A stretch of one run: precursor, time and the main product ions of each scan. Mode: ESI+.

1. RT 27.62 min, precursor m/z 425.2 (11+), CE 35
263.1 100
633.3 35
381.2 27
264.1 23
634.4 14
185.1 9
213.1 7
305.2 7
382.2 6
407.3 5

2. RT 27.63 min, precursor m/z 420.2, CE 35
257.1 100
287.0 37
401.1 29
396.2 24
402.1 22
403.1 21
408.3 20
258.0 16
273.1 16
410.9 14

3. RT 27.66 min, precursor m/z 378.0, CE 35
310.0 100
309.2 24
310.9 12
308.0 4

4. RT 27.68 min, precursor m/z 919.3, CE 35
594.9 100
433.0 81
287.1 81
756.9 49
756.3 5
449.1 4
610.9 2

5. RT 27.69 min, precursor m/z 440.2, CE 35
422.1 100
423.1 20

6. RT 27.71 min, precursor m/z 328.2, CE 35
283.1 100
284.1 15
133.0 6
177.1 5
251.0 4
253.1 2

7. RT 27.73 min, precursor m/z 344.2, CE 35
327.2 100
328.2 8

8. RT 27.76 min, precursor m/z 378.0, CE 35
310.0 100
309.3 25
311.0 14
308.0 7

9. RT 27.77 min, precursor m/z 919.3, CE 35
594.9 100
432.9 94
287.2 92
756.9 68
449.1 4
899.5 3
611.1 3
579.4 3
741.3 3

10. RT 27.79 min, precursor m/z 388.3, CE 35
371.1 100
372.2 16

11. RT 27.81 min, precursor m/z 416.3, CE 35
371.2 100
372.2 16

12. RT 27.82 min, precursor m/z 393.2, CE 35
375.1 100
148.9 90
376.0 59
349.0 58
150.0 47
261.0 43
393.2 42
278.1 38
310.0 25
369.4 22

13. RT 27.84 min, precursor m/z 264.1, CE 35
102.1 100
247.1 3
116.1 3
223.2 2

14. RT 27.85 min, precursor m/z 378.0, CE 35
310.0 100
309.2 26
311.1 13
308.0 5

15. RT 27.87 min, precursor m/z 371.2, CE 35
327.2 100
133.0 45
177.1 34
326.0 29
283.2 12
221.0 11
353.0 10
264.9 9
309.1 4
328.2 3

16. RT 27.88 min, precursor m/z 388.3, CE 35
371.2 100
372.2 15

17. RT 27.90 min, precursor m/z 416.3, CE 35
371.2 100
372.2 19
177.1 2

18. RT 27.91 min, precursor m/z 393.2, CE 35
393.3 100
149.2 53
349.3 38
150.3 30
376.1 29
375.1 24
261.3 24
284.1 23
374.2 23
371.2 18

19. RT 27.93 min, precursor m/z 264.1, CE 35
102.0 100

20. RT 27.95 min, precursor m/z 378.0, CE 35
310.0 100
309.2 23
311.0 12
308.0 5

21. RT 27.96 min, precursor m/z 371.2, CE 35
327.2 100
133.2 41
177.1 31
326.0 31
283.2 14
265.1 9
221.2 8
353.2 4
324.7 3
239.2 3

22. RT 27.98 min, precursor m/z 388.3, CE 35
371.1 100
372.3 16

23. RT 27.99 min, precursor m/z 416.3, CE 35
371.1 100
372.2 16
133.0 2

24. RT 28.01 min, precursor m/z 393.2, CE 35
149.0 100
349.4 77
375.1 37
261.2 30
310.0 27
393.2 21
167.0 16
384.5 15
351.5 11
316.3 11

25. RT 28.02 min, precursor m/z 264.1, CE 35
102.1 100
217.2 7
116.1 6
223.0 5
247.1 5
245.0 4
246.2 3
219.2 3
145.1 3
221.9 3

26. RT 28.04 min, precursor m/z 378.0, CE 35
310.0 100
309.2 26
311.0 12
308.0 4

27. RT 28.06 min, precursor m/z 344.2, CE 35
327.2 100
328.2 11
163.2 10
181.1 6
276.1 3
324.9 2

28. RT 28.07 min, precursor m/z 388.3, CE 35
371.2 100
372.2 14
227.2 7

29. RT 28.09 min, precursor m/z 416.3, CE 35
371.1 100
372.2 17
284.2 5
364.8 3
283.5 3

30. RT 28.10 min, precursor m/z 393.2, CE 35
149.0 100
150.1 57
393.2 41
349.3 38
347.1 34
375.2 31
310.0 28
279.0 26
323.9 25
279.9 25

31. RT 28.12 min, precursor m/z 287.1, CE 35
185.0 100
186.1 7
201.1 5
241.1 4
269.2 2

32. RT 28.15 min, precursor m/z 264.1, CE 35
102.1 100
116.2 4
223.1 4
247.2 3
245.1 3
217.2 2
246.3 2
145.1 2
103.0 2

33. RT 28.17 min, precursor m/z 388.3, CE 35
371.1 100
372.3 14
227.1 3

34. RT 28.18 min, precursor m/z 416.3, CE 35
371.2 100
372.3 12
284.0 10
364.7 7
283.1 4
399.2 3
284.8 2
342.1 2
177.1 2

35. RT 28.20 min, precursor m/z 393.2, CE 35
149.0 100
150.0 44
375.2 41
349.5 36
374.2 34
324.0 31
376.0 28
166.9 26
279.2 25
280.1 23

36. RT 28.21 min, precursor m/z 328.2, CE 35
283.1 100
284.1 15
133.1 7
250.9 4
177.1 4
308.1 3
253.1 3

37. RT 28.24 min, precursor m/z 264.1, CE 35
102.1 100
103.1 3

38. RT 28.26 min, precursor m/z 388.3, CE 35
371.1 100
372.2 14

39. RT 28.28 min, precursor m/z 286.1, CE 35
201.0 100
240.2 86
185.1 44
239.4 26
202.0 13
241.1 12
203.0 7
267.1 4
243.4 3
140.9 2

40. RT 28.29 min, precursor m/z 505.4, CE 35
389.0 100
271.3 95
487.0 43
460.0 19
488.0 16
457.9 16
313.2 16
458.8 16
371.1 16
486.0 15

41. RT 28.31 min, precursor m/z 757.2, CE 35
595.0 100
449.1 10
287.1 6
433.0 4
611.0 3
595.9 2

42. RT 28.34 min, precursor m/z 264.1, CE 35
102.1 100
103.0 3

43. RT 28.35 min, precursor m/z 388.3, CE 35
371.1 100
372.3 13

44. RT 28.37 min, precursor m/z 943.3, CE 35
511.2 100
512.2 17
349.2 13
313.1 5
287.1 5
391.2 5
331.2 5
433.1 4
493.1 4

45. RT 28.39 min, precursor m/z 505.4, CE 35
433.0 100
271.3 80
389.0 54
487.0 40
486.1 26
434.1 26
287.1 24
460.2 20
432.3 19
489.0 18

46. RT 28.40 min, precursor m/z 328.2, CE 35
283.2 100
284.2 14
133.0 7
250.9 4
177.0 4
252.9 2

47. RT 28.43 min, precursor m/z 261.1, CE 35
98.0 100
261.2 53
244.2 48
242.0 38
216.2 23
205.2 20
219.9 12
204.2 11
243.2 11
239.2 10

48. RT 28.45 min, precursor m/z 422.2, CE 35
293.1 100
276.1 16
294.2 10
176.0 5
333.2 3
404.2 3
405.3 2
277.1 2
398.1 2

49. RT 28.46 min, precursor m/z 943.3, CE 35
511.1 100
349.1 14
512.1 14
313.1 6
287.1 6
331.1 5
433.1 4
493.1 3
391.2 2

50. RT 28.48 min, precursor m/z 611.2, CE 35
449.1 100
448.3 96
397.3 89
577.3 26
398.2 22
287.2 20
450.2 12
436.1 12
195.1 12
368.2 11

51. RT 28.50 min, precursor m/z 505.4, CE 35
414.8 100
433.0 98
458.9 68
271.3 46
434.1 32
443.0 28
486.2 25
487.0 23
459.9 23
488.1 15

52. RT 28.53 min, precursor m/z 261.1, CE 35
98.2 100
215.3 82
261.3 50
237.1 49
240.1 41
242.1 33
140.1 14
229.1 13
244.1 13
242.8 13

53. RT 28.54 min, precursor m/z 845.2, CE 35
433.0 100
287.1 92
772.0 5
699.1 3
449.1 3
823.4 2

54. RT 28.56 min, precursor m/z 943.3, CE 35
511.2 100
349.1 18
512.2 17
287.1 8
313.2 7
433.0 5
331.1 4
493.2 3
391.2 2

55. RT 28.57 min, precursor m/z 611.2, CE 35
448.3 100
449.1 82
397.2 81
577.3 19
287.1 18
398.3 18
195.1 11
436.2 10
450.1 9
368.3 9

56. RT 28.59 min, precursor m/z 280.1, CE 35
147.0 100
148.0 9
260.1 3
205.0 3
239.2 3

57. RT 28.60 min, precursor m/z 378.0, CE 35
310.0 100
309.2 25
311.1 12
308.0 5

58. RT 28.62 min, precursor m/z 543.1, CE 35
481.0 100
482.0 19
419.1 8
303.2 6
524.9 5
302.1 4
506.7 3
452.9 2
420.1 2
483.0 2

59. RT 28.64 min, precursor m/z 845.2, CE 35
433.0 100
287.1 92

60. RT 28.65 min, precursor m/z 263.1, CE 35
217.0 100
241.2 90
245.2 47
233.2 33
219.0 25
218.1 24
244.3 19
144.2 19
223.2 13
201.1 11

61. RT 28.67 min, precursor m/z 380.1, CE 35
260.2 100
311.9 97
310.9 37
309.9 14
312.9 10
261.1 5
222.9 2

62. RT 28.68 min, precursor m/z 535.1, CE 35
472.9 100
489.8 38
474.0 22
475.0 12
490.8 8
498.8 6
471.1 6
411.0 6
516.9 5
355.0 4

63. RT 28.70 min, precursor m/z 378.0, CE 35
309.9 100
309.1 21
310.9 14
308.0 5

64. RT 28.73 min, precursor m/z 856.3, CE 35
424.1 100
425.2 13
287.1 7
433.0 6
819.0 5
262.0 3
594.9 2

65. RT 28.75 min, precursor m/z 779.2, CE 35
633.1 100
347.2 28
634.1 26
635.2 4
348.2 3

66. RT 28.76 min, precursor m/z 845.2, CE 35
432.9 100
287.1 90
604.0 5
594.9 4
603.2 3

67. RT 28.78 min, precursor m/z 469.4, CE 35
353.1 100
235.2 76
451.1 58
422.9 44
407.1 42
459.2 42
348.3 35
450.1 32
424.1 30
378.9 27

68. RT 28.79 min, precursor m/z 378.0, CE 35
310.0 100
309.2 30
311.0 15
308.0 5

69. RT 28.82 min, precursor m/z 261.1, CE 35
98.1 100
261.1 64
242.2 23
240.1 19
239.3 17
243.2 17
204.1 12
215.4 11
98.9 9
140.0 9

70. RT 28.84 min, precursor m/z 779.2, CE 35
633.1 100
347.2 25
634.1 25
704.2 4
348.1 3
635.2 3

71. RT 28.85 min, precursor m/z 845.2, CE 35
433.0 100
287.1 88
797.2 6
771.9 3
595.0 3
799.0 2

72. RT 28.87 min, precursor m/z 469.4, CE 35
423.0 100
421.9 56
235.2 46
451.0 35
381.2 31
424.1 24
397.2 23
450.1 21
353.1 15
452.2 14

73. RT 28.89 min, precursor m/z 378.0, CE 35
309.9 100
309.0 13
311.0 12
308.0 5

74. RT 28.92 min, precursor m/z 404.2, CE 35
225.0 100
386.7 29
207.1 13
189.2 6
369.0 5
385.9 3
385.3 2
123.1 2

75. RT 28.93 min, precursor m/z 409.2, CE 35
342.0 100
391.1 44
203.1 37
247.2 30
229.2 27
263.1 18
305.2 17
392.1 16
369.7 14
317.9 12

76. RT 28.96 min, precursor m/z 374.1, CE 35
195.1 100
177.1 38
327.2 14
196.1 7
211.9 7
338.9 6
328.2 5
178.1 4
180.0 4

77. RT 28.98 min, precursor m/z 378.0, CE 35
309.9 100
309.1 21
311.0 12
308.1 7

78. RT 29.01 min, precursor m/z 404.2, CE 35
225.0 100
386.8 22
207.1 15
368.5 6
189.2 5
385.4 4
123.1 3
386.0 2
369.2 2

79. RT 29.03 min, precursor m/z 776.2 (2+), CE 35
703.3 100
560.2 50
487.2 50
1227.0 36
1119.1 23
287.1 22
1228.1 19
795.0 17
704.1 16
1081.0 13

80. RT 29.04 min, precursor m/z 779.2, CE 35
633.2 100
634.1 25
347.1 21
635.1 3
704.0 3
348.2 3
560.9 2

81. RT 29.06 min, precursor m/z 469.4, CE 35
423.0 100
422.1 54
235.2 46
451.7 16
450.7 14
396.8 13
297.2 10
424.0 10
325.2 10
421.3 9

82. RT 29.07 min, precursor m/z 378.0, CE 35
310.0 100
309.1 17
311.1 12
308.2 7

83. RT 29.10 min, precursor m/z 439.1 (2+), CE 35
420.1 100
242.1 99
422.1 99
421.2 99
343.9 99
392.9 83
405.1 68
399.0 57
364.1 53
346.0 52

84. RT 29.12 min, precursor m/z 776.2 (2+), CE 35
703.0 100
1227.1 72
703.8 71
487.2 67
287.1 39
560.0 37
1081.0 33
795.1 30
1119.1 30
560.6 28

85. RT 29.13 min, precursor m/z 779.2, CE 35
633.1 100
634.2 28
347.1 21
635.3 4
704.0 3
348.3 3

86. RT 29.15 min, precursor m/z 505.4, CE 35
271.2 100
433.1 56
489.3 23
486.0 21
331.2 17
430.6 17
432.2 16
325.2 14
487.2 14
320.2 14

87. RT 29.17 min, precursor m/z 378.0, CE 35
310.0 100
309.2 22
311.0 12
308.0 6

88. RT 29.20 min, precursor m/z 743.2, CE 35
448.9 100
303.2 58
610.9 33
597.0 6
465.1 6

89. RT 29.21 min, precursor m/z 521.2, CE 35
311.1 100
323.2 78
341.1 71
359.0 57
161.1 55
503.1 35
449.0 29
502.1 29
163.1 28
446.0 24

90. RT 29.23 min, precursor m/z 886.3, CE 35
453.9 100
274.0 22
292.1 21
433.2 14
287.1 7
739.9 7
595.0 6
866.4 4
360.9 3
599.9 3

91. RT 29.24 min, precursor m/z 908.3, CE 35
762.1 100
476.2 44
763.2 34
477.2 8
764.1 8
851.2 7
705.2 4
852.2 3

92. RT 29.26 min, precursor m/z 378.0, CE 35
309.9 100
309.0 15
310.9 13
308.0 5

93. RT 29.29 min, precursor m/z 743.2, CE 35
449.0 100
303.1 49
610.9 44
465.2 3

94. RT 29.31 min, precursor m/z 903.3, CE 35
472.2 100
885.0 9
863.3 9
864.6 8
810.9 7
884.1 7
640.2 7
858.3 7
883.2 6
433.1 6

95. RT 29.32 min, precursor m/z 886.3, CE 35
454.0 100
273.9 23
292.1 16
453.4 12
433.1 12
287.1 9
595.0 7
740.0 7
435.9 5
563.9 4

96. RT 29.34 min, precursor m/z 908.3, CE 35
762.1 100
476.1 44
763.2 37
477.1 8
851.1 7
764.3 7
705.3 4
852.3 3

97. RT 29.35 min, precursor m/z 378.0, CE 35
309.9 100
309.2 24
311.0 14
308.0 7

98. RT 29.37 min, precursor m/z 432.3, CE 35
415.1 100
416.3 18
287.2 3
411.6 3

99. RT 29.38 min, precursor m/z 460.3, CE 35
415.2 100
416.2 20
327.3 3
177.0 3
371.1 2

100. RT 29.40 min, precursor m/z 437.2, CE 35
393.3 100
390.8 74
437.3 69
419.1 45
349.5 36
391.9 27
375.2 22
291.0 20
420.3 18
331.2 16

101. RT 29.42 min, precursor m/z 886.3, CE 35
453.9 100
274.0 20
292.2 17
433.0 11
740.0 8
564.1 6
594.8 5
287.2 5
435.8 3
273.4 3

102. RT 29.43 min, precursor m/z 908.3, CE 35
762.1 100
476.2 49
763.2 32
477.2 8
764.3 8
851.2 7
705.1 5
852.2 2
419.1 2

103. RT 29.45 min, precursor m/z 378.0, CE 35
310.0 100
309.1 22
311.0 10
307.9 6

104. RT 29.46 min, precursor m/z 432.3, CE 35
415.2 100
416.2 19

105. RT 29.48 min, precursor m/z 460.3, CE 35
415.2 100
416.2 19
177.2 3
327.2 3
371.2 3
309.1 3
221.1 3

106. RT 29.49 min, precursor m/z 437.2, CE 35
391.0 100
393.3 91
419.1 54
392.2 52
394.3 37
428.4 34
418.2 29
427.8 21
350.5 21
349.4 18

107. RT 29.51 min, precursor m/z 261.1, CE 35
98.0 100
261.1 80
242.1 37
244.1 25
243.0 21
219.1 19
140.2 14
204.2 13
220.1 13
240.1 11

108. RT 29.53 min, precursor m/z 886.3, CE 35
453.9 100
273.9 29
292.0 26
433.0 17
594.8 16
287.1 15
829.6 9
857.9 4
839.7 4
840.4 3

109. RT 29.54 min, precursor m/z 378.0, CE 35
310.0 100
309.2 24
311.0 12
308.0 5

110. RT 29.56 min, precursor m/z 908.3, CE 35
762.2 100
763.2 40
476.2 35
764.3 9
477.2 7
851.2 6
705.2 3
852.3 2

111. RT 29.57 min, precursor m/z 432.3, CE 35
415.1 100
416.1 19
287.1 5

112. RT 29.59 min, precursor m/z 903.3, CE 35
472.2 100
884.3 82
883.4 54
827.9 50
880.6 46
885.0 37
872.2 37
785.4 28
652.8 25
887.3 25

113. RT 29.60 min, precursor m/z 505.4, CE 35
271.1 100
459.1 20
487.1 12
486.0 11
417.0 8
458.3 7
484.7 7
441.1 6
462.9 6
437.9 6

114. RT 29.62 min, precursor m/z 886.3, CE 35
453.9 100
273.9 25
292.0 21
433.0 17
287.2 16
595.0 14
739.9 2
436.0 2

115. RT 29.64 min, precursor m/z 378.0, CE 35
309.9 100
309.1 27
310.9 13
243.1 11
308.0 5

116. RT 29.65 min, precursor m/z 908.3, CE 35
762.2 100
476.2 37
763.2 33
764.3 8
477.1 6
851.1 6
705.2 3

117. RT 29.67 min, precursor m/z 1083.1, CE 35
1058.1 100
1069.9 89
1053.9 85
1067.0 84
1037.0 83
1058.8 74
1035.8 72
1039.8 55
1068.4 55
1064.3 53

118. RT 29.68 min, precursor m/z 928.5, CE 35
912.2 100
914.6 100
907.4 82
904.7 78
905.4 71
909.6 64
901.9 55
915.5 48
904.0 46
912.9 43

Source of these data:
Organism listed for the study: Lotus japonicus
Acquired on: LTQ-FT (Thermo Fisher Scientific)
Run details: ecotype: MG-20; tissue: leaf; organism: Lotus japonicus
Study: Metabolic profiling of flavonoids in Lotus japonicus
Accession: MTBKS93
